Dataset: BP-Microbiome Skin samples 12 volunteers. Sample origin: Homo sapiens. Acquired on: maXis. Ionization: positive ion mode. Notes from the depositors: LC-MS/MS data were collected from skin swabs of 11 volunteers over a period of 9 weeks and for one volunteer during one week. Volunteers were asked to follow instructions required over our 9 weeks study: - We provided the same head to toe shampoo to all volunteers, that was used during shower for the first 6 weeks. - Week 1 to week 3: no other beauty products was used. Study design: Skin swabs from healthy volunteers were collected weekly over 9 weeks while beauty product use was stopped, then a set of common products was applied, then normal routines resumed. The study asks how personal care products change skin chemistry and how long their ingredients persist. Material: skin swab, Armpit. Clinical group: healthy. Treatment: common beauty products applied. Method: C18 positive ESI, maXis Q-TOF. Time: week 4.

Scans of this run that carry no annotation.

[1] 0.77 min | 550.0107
#1 115.9587, 100
#2 526.9895, 84
#3 527.4899, 52
#4 133.9717, 31
#5 184.9478, 29
#6 538.4963, 27
#7 175.9916, 26
#8 525.9883, 25
#9 391.2668, 22
#10 291.9448, 21
#11 538.6005, 21
#12 133.9883, 20
#13 299.9243, 20
#14 539.5042, 20
#15 134.9740, 19
#16 514.3097, 19
#17 527.9904, 19
#18 95.0124, 18

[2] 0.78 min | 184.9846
#1 161.9695, 100
#2 163.9392, 56
#3 143.9963, 51
#4 142.9619, 40
#5 178.9855, 32
#6 179.9829, 31
#7 160.9679, 30
#8 180.0176, 30
#9 114.9603, 30
#10 139.9921, 28
#11 181.9431, 28
#12 105.9296, 27
#13 90.9414, 26
#14 150.9570, 26
#15 184.9856, 26
#16 98.9720, 26
#17 151.8131, 25
#18 144.9223, 25

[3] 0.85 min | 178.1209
#1 178.1212, 100
#2 132.0042, 23
#3 120.0514, 23
#4 118.0852, 21
#5 160.0610, 18
#6 161.0989, 12

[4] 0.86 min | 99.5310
#1 80.9943, 100

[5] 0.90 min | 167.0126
#1 120.0788, 100
#2 125.9867, 70
#3 84.9594, 64
#4 151.0926, 60
#5 143.9939, 58
#6 124.0862, 55
#7 139.1277, 46
#8 141.0571, 45
#9 148.0135, 45
#10 108.0370, 44
#11 130.9648, 37
#12 162.0186, 36
#13 139.9802, 31
#14 151.0135, 31
#15 145.9458, 28
#16 98.9865, 16
#17 149.0723, 15
#18 126.9579, 10

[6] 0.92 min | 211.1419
#1 195.1230, 100
#2 113.0972, 45
#3 158.0278, 36
#4 211.1419, 33
#5 143.9974, 32
#6 131.9288, 21
#7 168.0786, 21
#8 197.8019, 7

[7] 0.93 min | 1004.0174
#1 943.9911, 100
#2 944.9874, 23
#3 80.9496, 12
#4 522.8286, 12
#5 945.4202, 11
#6 84.0843, 9
#7 942.9464, 9
#8 693.0239, 9
#9 812.6177, 8
#10 844.5861, 8
#11 878.8677, 8
#12 945.1207, 8
#13 588.7136, 8
#14 903.6143, 8
#15 925.0368, 7
#16 870.7891, 7
#17 757.0093, 7
#18 921.9740, 7

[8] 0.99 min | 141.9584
#1 119.0138, 100
#2 101.0701, 95
#3 128.9411, 91
#4 82.0279, 80
#5 115.0932, 78
#6 125.0589, 77
#7 120.0200, 63
#8 99.9540, 49
#9 81.0730, 38
#10 118.9357, 38

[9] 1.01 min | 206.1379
#1 95.0878, 100
#2 125.9854, 92
#3 84.0423, 88
#4 179.0664, 77
#5 147.0211, 70
#6 120.0700, 67
#7 188.1322, 55
#8 184.9799, 53
#9 166.9491, 49

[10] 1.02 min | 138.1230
#1 91.1140, 100
#2 123.0772, 51
#3 84.9614, 33
#4 120.0439, 32
#5 138.1213, 29

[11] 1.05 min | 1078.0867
#1 157.0837, 100
#2 158.0861, 39
#3 757.9384, 24
#4 155.0655, 21
#5 945.0363, 20
#6 943.9943, 20
#7 157.1119, 19
#8 154.1090, 19
#9 153.0644, 17
#10 830.2155, 17
#11 789.9792, 16
#12 1074.8396, 15
#13 157.0471, 15
#14 669.7819, 15
#15 933.8656, 15
#16 152.8038, 14
#17 552.1127, 14
#18 154.0695, 13

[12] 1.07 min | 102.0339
#1 88.0243, 100
#2 79.0187, 32
#3 97.0283, 30
#4 84.9579, 23
#5 97.8996, 13

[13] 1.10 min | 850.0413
#1 808.0117, 100
#2 850.0527, 38
#3 339.9393, 20
#4 228.9232, 18
#5 319.9350, 18
#6 808.9990, 14
#7 765.9780, 14
#8 301.9294, 13
#9 320.9197, 13
#10 460.9716, 12
#11 259.9465, 12
#12 715.9962, 12
#13 447.1166, 12
#14 808.1024, 12
#15 808.1526, 12
#16 431.9509, 11
#17 219.0230, 11
#18 341.8000, 11

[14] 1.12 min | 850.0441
#1 807.9956, 100
#2 850.0440, 43
#3 808.9958, 33
#4 675.9693, 32
#5 389.9815, 30
#6 430.9726, 29
#7 388.0642, 27
#8 563.9561, 27
#9 245.9377, 26
#10 246.9219, 25
#11 694.0602, 24
#12 438.9616, 23
#13 339.9392, 22
#14 517.1395, 21
#15 543.9554, 19
#16 714.8795, 19
#17 535.9319, 19
#18 717.4756, 18

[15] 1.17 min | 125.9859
#1 79.0170, 100
#2 111.9984, 74
#3 84.9632, 59
#4 94.9096, 51

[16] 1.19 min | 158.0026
#1 106.9907, 100
#2 78.9941, 63
#3 97.0655, 61
#4 95.0878, 60
#5 99.9758, 53
#6 90.0524, 47
#7 141.9580, 45
#8 146.9609, 42
#9 141.0877, 40
#10 112.0026, 30
#11 118.9313, 29
#12 124.9966, 11

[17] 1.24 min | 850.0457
#1 807.9952, 100
#2 850.0538, 57
#3 808.9952, 48
#4 810.0093, 47
#5 497.7463, 36
#6 258.9667, 33
#7 247.0064, 32
#8 564.9481, 31
#9 227.9378, 30
#10 692.1241, 28
#11 641.3580, 26
#12 620.0613, 26
#13 648.2684, 26
#14 675.9927, 25
#15 643.7465, 25
#16 699.9647, 25
#17 221.0873, 23
#18 808.1132, 22

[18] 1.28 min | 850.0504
#1 807.9935, 100
#2 809.0088, 53
#3 850.0503, 51
#4 435.1342, 28
#5 563.9634, 28
#6 523.8016, 26
#7 608.7186, 26
#8 244.9300, 26
#9 811.3713, 25
#10 808.1526, 25
#11 231.1271, 24
#12 250.9239, 24
#13 810.0072, 24
#14 299.9258, 24
#15 339.9319, 24
#16 329.9782, 23
#17 497.7950, 22
#18 530.6345, 22

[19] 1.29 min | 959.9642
#1 959.9626, 100
#2 563.9797, 18
#3 721.6617, 18
#4 321.9390, 14
#5 958.0065, 14
#6 413.8466, 13
#7 719.7085, 13
#8 486.9748, 12
#9 413.9275, 12
#10 507.5018, 12
#11 690.8119, 12
#12 840.7831, 12
#13 941.0120, 11
#14 702.6757, 11
#15 80.9442, 10
#16 718.2587, 10
#17 291.2417, 9
#18 776.5887, 9

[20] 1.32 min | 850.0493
#1 808.0001, 100
#2 850.0391, 59
#3 808.9962, 25
#4 320.9304, 23
#5 227.9233, 22
#6 809.2209, 21
#7 255.1866, 19
#8 471.9607, 19
#9 809.9968, 17
#10 806.4524, 15
#11 813.2295, 15
#12 245.9389, 14
#13 788.0591, 14
#14 563.9685, 14
#15 603.0621, 14
#16 319.9383, 13
#17 583.9764, 13
#18 524.9167, 12

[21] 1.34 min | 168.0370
#1 151.0968, 100
#2 108.0405, 82
#3 123.0508, 50
#4 150.0642, 47
#5 144.9628, 43
#6 151.0765, 41
#7 109.0643, 39
#8 151.0105, 38
#9 143.9999, 35
#10 84.9610, 34
#11 121.9770, 28
#12 149.9668, 28
#13 168.0348, 20

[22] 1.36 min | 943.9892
#1 943.9888, 100
#2 484.8845, 12
#3 800.3557, 12
#4 872.1091, 8
#5 840.9154, 8
#6 827.9037, 7
#7 535.6879, 7
#8 463.7841, 7
#9 495.9471, 7
#10 636.6993, 7
#11 650.9382, 7
#12 271.9501, 7
#13 789.8066, 6
#14 388.0054, 6
#15 802.0325, 6
#16 145.0729, 6
#17 436.7570, 6
#18 869.8973, 5

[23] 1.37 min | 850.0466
#1 850.0423, 100
#2 808.0026, 98
#3 809.0013, 80
#4 810.0070, 36
#5 207.0612, 35
#6 807.8641, 34
#7 146.0154, 29
#8 676.9825, 29
#9 709.7173, 28
#10 510.7221, 28
#11 216.9479, 27
#12 568.6724, 27
#13 799.9677, 27
#14 129.0540, 26
#15 299.9207, 26
#16 412.9129, 26
#17 474.6826, 26
#18 656.3356, 26

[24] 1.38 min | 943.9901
#1 943.9889, 100
#2 317.9352, 13
#3 700.9427, 10
#4 900.5984, 9
#5 474.0418, 9
#6 924.7399, 8
#7 396.9370, 8
#8 431.2201, 7
#9 514.9311, 7
#10 721.0100, 7
#11 661.9546, 6
#12 665.8319, 6
#13 442.9396, 6
#14 770.8820, 6
#15 556.6249, 6
#16 711.7098, 6
#17 837.0920, 5
#18 928.8066, 5

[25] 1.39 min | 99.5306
#1 79.0241, 100

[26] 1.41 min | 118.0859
#1 118.0863, 100
#2 98.1851, 6

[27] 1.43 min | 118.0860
#1 118.0877, 100
#2 95.0200, 20
#3 78.0043, 13

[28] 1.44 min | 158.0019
#1 106.9884, 100
#2 107.9729, 44
#3 139.9637, 44
#4 128.9547, 40
#5 158.0054, 39
#6 110.9616, 30
#7 125.0011, 26
#8 115.9799, 22
#9 153.0105, 18
#10 79.9031, 17

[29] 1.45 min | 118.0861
#1 118.0877, 100
#2 93.9515, 18
#3 110.0297, 8

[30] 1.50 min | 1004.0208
#1 943.9903, 100
#2 945.0002, 39
#3 945.9938, 18
#4 510.4927, 18
#5 715.0757, 17
#6 888.9612, 17
#7 82.9470, 16
#8 347.2421, 15
#9 809.3730, 15
#10 511.7376, 14
#11 774.8497, 14
#12 758.8911, 13
#13 944.0700, 13
#14 422.4394, 13
#15 761.2587, 13
#16 922.0062, 13
#17 944.1384, 13
#18 925.9188, 12

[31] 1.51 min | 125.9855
#1 84.9559, 100
#2 120.9800, 66
#3 96.0264, 60

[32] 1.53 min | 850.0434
#1 807.9990, 100
#2 850.0403, 53
#3 809.0020, 35
#4 319.9398, 31
#5 292.0054, 26
#6 246.9249, 23
#7 810.0180, 23
#8 232.9135, 22
#9 747.8207, 21
#10 282.2841, 20
#11 675.9755, 20
#12 297.9528, 19
#13 352.9777, 18
#14 610.9715, 18
#15 696.0042, 18
#16 383.3285, 17
#17 410.9962, 16
#18 813.1157, 16

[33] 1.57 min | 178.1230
#1 178.1195, 100
#2 119.0481, 15
#3 131.0580, 15
#4 152.0897, 14
#5 91.0493, 13
#6 161.0811, 12
#7 80.0915, 9
#8 101.0600, 8

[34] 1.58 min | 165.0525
#1 120.0800, 100
#2 106.0399, 67
#3 84.9559, 62
#4 147.0525, 62
#5 125.0411, 55
#6 141.9769, 53
#7 118.9378, 51
#8 132.0155, 50
#9 105.0331, 48
#10 124.1048, 48
#11 125.0833, 41
#12 147.0814, 35
#13 123.0397, 27

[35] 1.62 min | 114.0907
#1 114.0894, 100
#2 91.7202, 10
#3 101.0941, 9

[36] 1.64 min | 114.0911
#1 114.0907, 100
#2 96.0771, 7

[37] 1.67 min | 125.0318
#1 92.0193, 100
#2 110.0381, 82
#3 84.9620, 79
#4 85.0073, 14

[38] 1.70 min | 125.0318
#1 106.9941, 100
#2 84.9570, 95
#3 106.9406, 88
#4 125.0348, 85

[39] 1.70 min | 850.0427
#1 807.9938, 100
#2 809.0043, 49
#3 675.9759, 38
#4 523.9565, 30
#5 119.1114, 29
#6 642.0580, 29
#7 807.3845, 29
#8 554.9008, 28
#9 411.9337, 24
#10 563.9564, 23
#11 663.0706, 21
#12 169.0259, 21
#13 544.9669, 20
#14 664.5712, 20
#15 454.9099, 19
#16 676.9841, 19
#17 810.0019, 19
#18 571.7346, 19

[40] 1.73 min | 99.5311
#1 79.0154, 100

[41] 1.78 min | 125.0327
#1 90.0204, 100
#2 125.0327, 67
#3 88.0845, 60
#4 84.9603, 51
#5 105.9336, 45
#6 108.0433, 42
#7 102.9675, 40
#8 107.0681, 34

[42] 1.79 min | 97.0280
#1 97.0676, 100

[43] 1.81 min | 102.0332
#1 79.0173, 100
#2 88.0225, 92
#3 100.0335, 90
#4 82.9995, 83
#5 84.9596, 69
#6 97.0278, 58
#7 102.0316, 45

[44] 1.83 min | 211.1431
#1 195.1246, 100
#2 211.1414, 62
#3 153.0597, 45
#4 193.0529, 43
#5 171.1309, 36
#6 184.1186, 30
#7 144.0095, 28
#8 167.1290, 28
#9 193.9184, 26
#10 132.1025, 25
#11 167.0340, 25
#12 193.1164, 25
#13 193.1440, 22
#14 105.0292, 21
#15 193.0860, 18
#16 148.9996, 17
#17 162.0034, 15
#18 175.1012, 12

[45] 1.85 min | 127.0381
#1 127.0392, 100
#2 84.9578, 39
#3 99.0023, 26
#4 81.0730, 24
#5 108.9149, 24
#6 104.0191, 22

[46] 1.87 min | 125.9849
#1 84.9608, 100
#2 99.0023, 67
#3 108.0430, 58
#4 102.9670, 56
#5 82.9289, 50
#6 85.0623, 43
#7 97.0265, 22

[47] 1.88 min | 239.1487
#1 239.1462, 100
#2 133.0860, 90
#3 177.1099, 60
#4 89.0612, 44
#5 134.1046, 25
#6 211.0970, 23
#7 90.0600, 23
#8 178.1128, 21
#9 195.1161, 21
#10 151.0963, 20
#11 153.0892, 19
#12 215.9128, 18
#13 181.0832, 18
#14 218.9878, 17
#15 222.8317, 15
#16 118.0831, 15
#17 224.0113, 12
#18 134.9416, 8

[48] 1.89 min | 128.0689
#1 128.0706, 100
#2 109.0290, 44

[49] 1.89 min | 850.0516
#1 807.9987, 100
#2 267.1169, 21
#3 675.9774, 21
#4 337.9448, 20
#5 725.4424, 15
#6 726.7923, 15
#7 211.0912, 15
#8 767.2277, 15
#9 327.9844, 14
#10 715.2467, 14
#11 583.9675, 13
#12 175.0355, 13
#13 508.5459, 12
#14 713.8704, 12
#15 809.9962, 12
#16 655.9694, 12
#17 593.1448, 12
#18 809.0134, 12

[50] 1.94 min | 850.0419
#1 807.9992, 100
#2 808.9821, 38
#3 136.0778, 33
#4 808.1475, 33
#5 704.8595, 32
#6 812.4481, 32
#7 268.0601, 28
#8 564.9106, 28
#9 319.9272, 27
#10 459.9993, 27
#11 439.9872, 27
#12 174.0009, 26
#13 541.9825, 26
#14 543.9541, 26
#15 732.3176, 26
#16 583.9485, 25
#17 494.9786, 24
#18 408.9561, 22

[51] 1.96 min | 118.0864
#1 118.0860, 100
#2 110.9869, 17

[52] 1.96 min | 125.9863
#1 111.9923, 100
#2 102.9676, 87
#3 107.0846, 85
#4 125.9833, 43
#5 108.0454, 19

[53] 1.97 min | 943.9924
#1 943.9886, 100
#2 542.8251, 10
#3 676.8809, 10
#4 159.1144, 10
#5 574.7284, 10
#6 769.9504, 9
#7 480.8182, 9
#8 681.2218, 9
#9 420.9746, 8
#10 871.5817, 8
#11 508.8375, 8
#12 621.9689, 8
#13 499.9265, 8
#14 712.9574, 7
#15 844.1937, 7
#16 330.8999, 7
#17 826.0466, 6
#18 848.7164, 6

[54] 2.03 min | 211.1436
#1 195.1225, 100
#2 198.1349, 64
#3 152.1045, 55
#4 151.0106, 54
#5 133.0845, 47
#6 149.0578, 46
#7 167.1573, 44
#8 125.0790, 43
#9 211.1436, 41
#10 118.0918, 40
#11 143.9951, 39
#12 146.0059, 39
#13 135.0778, 38
#14 162.0110, 33
#15 96.0908, 32
#16 152.0040, 32
#17 164.9467, 31
#18 146.0251, 31

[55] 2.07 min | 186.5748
#1 166.0629, 100
#2 142.0268, 93
#3 153.9562, 89
#4 165.0500, 77
#5 135.0293, 68
#6 141.9635, 64
#7 157.9830, 62
#8 113.0571, 61
#9 115.9393, 60
#10 143.9737, 56
#11 170.0871, 55
#12 175.0144, 55
#13 135.9433, 54
#14 146.0059, 54
#15 117.9600, 52
#16 127.0879, 52
#17 163.9448, 51
#18 136.0755, 48

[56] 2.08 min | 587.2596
#1 313.1156, 100
#2 587.2575, 61
#3 183.0448, 49
#4 269.0915, 29
#5 297.1482, 22
#6 219.0584, 21
#7 329.1141, 20
#8 245.0545, 20
#9 209.0255, 19
#10 415.1134, 19
#11 316.1021, 19
#12 355.1044, 18
#13 194.0264, 18
#14 243.0701, 17
#15 314.1204, 17
#16 205.0354, 17
#17 312.0999, 16
#18 268.0925, 15

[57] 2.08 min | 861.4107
#1 587.2576, 100
#2 588.2668, 67
#3 415.1119, 43
#4 329.1107, 37
#5 501.1893, 36
#6 459.1737, 23
#7 327.1351, 22
#8 313.1060, 20
#9 310.0999, 18
#10 450.1770, 17
#11 268.1002, 16
#12 183.0459, 14
#13 243.0654, 14
#14 260.0684, 14
#15 314.1196, 13
#16 209.0628, 13
#17 502.1852, 13
#18 185.0216, 12

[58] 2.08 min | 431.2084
#1 257.1485, 100
#2 147.0757, 30
#3 312.0821, 28
#4 275.1619, 28
#5 201.0521, 26
#6 183.0435, 25
#7 257.1768, 24
#8 258.1516, 24
#9 269.0773, 22
#10 111.1083, 21
#11 221.0932, 21
#12 268.0925, 21
#13 127.0386, 21
#14 111.0818, 20
#15 145.0586, 20
#16 129.1128, 19
#17 137.1349, 19
#18 373.1439, 19

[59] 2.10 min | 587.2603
#1 587.2626, 100
#2 183.0445, 51
#3 313.1137, 51
#4 297.1398, 48
#5 201.0545, 39
#6 371.1211, 37
#7 329.1118, 31
#8 349.0563, 31
#9 209.0623, 27
#10 227.0324, 27
#11 459.1745, 27
#12 308.3814, 27
#13 249.0602, 26
#14 415.1188, 26
#15 502.1913, 26
#16 151.0473, 25
#17 447.1925, 25
#18 501.1840, 25

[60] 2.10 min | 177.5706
#1 166.0616, 100
#2 175.0678, 48
#3 173.9903, 28
#4 160.0209, 22
#5 119.0500, 21
#6 141.0336, 21
#7 124.0123, 19
#8 97.9903, 19
#9 157.0549, 18
#10 158.9645, 17
#11 104.0070, 16
#12 91.0608, 14
#13 166.9569, 8

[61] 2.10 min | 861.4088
#1 587.2625, 100
#2 501.1833, 41
#3 183.0415, 33
#4 588.2606, 27
#5 459.1747, 18
#6 251.0721, 15
#7 415.1081, 14
#8 268.0893, 13
#9 310.1083, 13
#10 203.0298, 11
#11 201.0884, 10
#12 356.0998, 10
#13 258.0751, 10
#14 373.0957, 10
#15 233.0533, 10
#16 330.1120, 10
#17 299.9260, 9
#18 587.6964, 9

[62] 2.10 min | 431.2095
#1 257.1489, 100
#2 111.0810, 78
#3 183.0437, 51
#4 373.0971, 45
#5 129.0650, 43
#6 275.1588, 43
#7 269.0797, 41
#8 227.0654, 34
#9 243.0639, 33
#10 201.0544, 33
#11 312.0918, 32
#12 256.8661, 27
#13 331.0951, 27
#14 327.1390, 27
#15 160.0888, 26
#16 209.0169, 26
#17 297.1404, 26
#18 173.2203, 26

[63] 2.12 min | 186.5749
#1 166.0628, 100
#2 175.0660, 74
#3 174.0454, 73
#4 157.0624, 66
#5 156.0376, 59
#6 86.0590, 58
#7 143.0165, 58
#8 169.1086, 57
#9 149.8258, 51
#10 163.9359, 51
#11 145.1066, 50
#12 151.1475, 49
#13 142.1169, 44
#14 129.0519, 43
#15 142.0434, 40
#16 141.1139, 39
#17 163.1136, 38
#18 181.9456, 35

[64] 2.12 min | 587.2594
#1 587.2564, 100
#2 313.1082, 98
#3 183.0445, 41
#4 297.1454, 34
#5 201.0539, 33
#6 450.1850, 27
#7 258.0687, 26
#8 443.1828, 26
#9 450.6843, 24
#10 415.1043, 24
#11 501.1850, 23
#12 314.1286, 22
#13 327.0959, 22
#14 315.0922, 22
#15 452.1771, 22
#16 165.0310, 21
#17 185.0558, 21
#18 329.1108, 21

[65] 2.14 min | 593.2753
#1 319.1227, 100
#2 297.1361, 35
#3 319.1674, 20
#4 575.1284, 16
#5 399.8694, 15
#6 217.1237, 15
#7 593.2814, 15
#8 303.0426, 14
#9 173.0293, 14
#10 327.1388, 13
#11 379.0943, 13
#12 537.0646, 13
#13 191.0475, 13
#14 458.1675, 13
#15 353.9646, 13
#16 467.0435, 13
#17 480.0946, 12
#18 342.0794, 12

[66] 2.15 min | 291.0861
#1 139.0376, 100
#2 291.0901, 97
#3 179.0718, 47
#4 123.0441, 45
#5 147.0460, 43
#6 289.1726, 43
#7 276.7838, 41
#8 151.0301, 37
#9 165.0513, 37
#10 289.1219, 36
#11 207.0613, 34
#12 233.8642, 34
#13 249.0852, 34
#14 285.1942, 30
#15 176.1417, 30
#16 189.0522, 28
#17 189.0222, 28
#18 85.0293, 27

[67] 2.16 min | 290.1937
#1 290.1928, 100
#2 123.0465, 32
#3 139.0395, 29
#4 85.0293, 24
#5 189.0549, 20
#6 161.0610, 19
#7 200.0365, 18
#8 144.1048, 18
#9 146.0562, 17
#10 132.1001, 15
#11 148.0837, 15
#12 165.0538, 15
#13 140.0385, 14
#14 147.0477, 14
#15 115.0697, 13
#16 233.0683, 13
#17 216.0500, 12
#18 250.8609, 12

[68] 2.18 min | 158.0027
#1 106.9933, 100
#2 99.0438, 51
#3 124.9987, 50
#4 157.9998, 48
#5 132.9583, 42
#6 115.9585, 39
#7 146.9585, 31

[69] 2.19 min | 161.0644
#1 161.0648, 100
#2 126.0413, 15
#3 118.0637, 14
#4 97.9899, 13
#5 113.9657, 13
#6 119.0615, 13
#7 134.0839, 13
#8 143.9975, 12
#9 146.0155, 12
#10 103.0926, 11
#11 141.9652, 10
#12 97.1009, 9

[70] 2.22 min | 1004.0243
#1 943.9883, 100
#2 84.9139, 23
#3 154.0943, 19
#4 151.0106, 17
#5 204.0829, 17
#6 647.9749, 17
#7 477.9975, 16
#8 503.7961, 15
#9 889.0450, 14
#10 731.2684, 14
#11 876.0235, 13
#12 866.7578, 13
#13 944.6927, 13
#14 945.9894, 13
#15 406.7879, 11
#16 250.0744, 10
#17 786.9101, 10
#18 810.0129, 10

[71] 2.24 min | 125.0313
#1 108.0473, 100
#2 84.9725, 88
#3 84.9596, 82
#4 125.0300, 71
#5 107.0701, 44

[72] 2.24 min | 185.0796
#1 185.0826, 100
#2 112.0784, 42
#3 154.0647, 42
#4 84.9578, 38
#5 115.9563, 35
#6 116.9689, 34
#7 143.9975, 34
#8 157.1320, 34
#9 163.9320, 34
#10 170.0585, 34
#11 153.0572, 29
#12 125.0611, 29
#13 162.0103, 27
#14 140.0531, 21
#15 117.9816, 20
#16 180.0094, 8

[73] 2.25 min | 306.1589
#1 132.9927, 100
#2 269.2002, 98
#3 115.1166, 90
#4 117.0915, 71
#5 252.9337, 60
#6 220.0686, 56
#7 267.0583, 54
#8 306.1581, 27
#9 138.0676, 14

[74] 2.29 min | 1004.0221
#1 943.9860, 100
#2 944.9847, 69
#3 945.0255, 49
#4 84.0533, 32
#5 80.9442, 28
#6 422.8526, 27
#7 644.0692, 27
#8 389.9541, 27
#9 219.0701, 26
#10 398.9715, 24
#11 866.0381, 24
#12 375.1221, 23
#13 597.1164, 23
#14 676.9787, 22
#15 84.9120, 22
#16 377.9147, 21
#17 525.1400, 21
#18 813.8306, 21
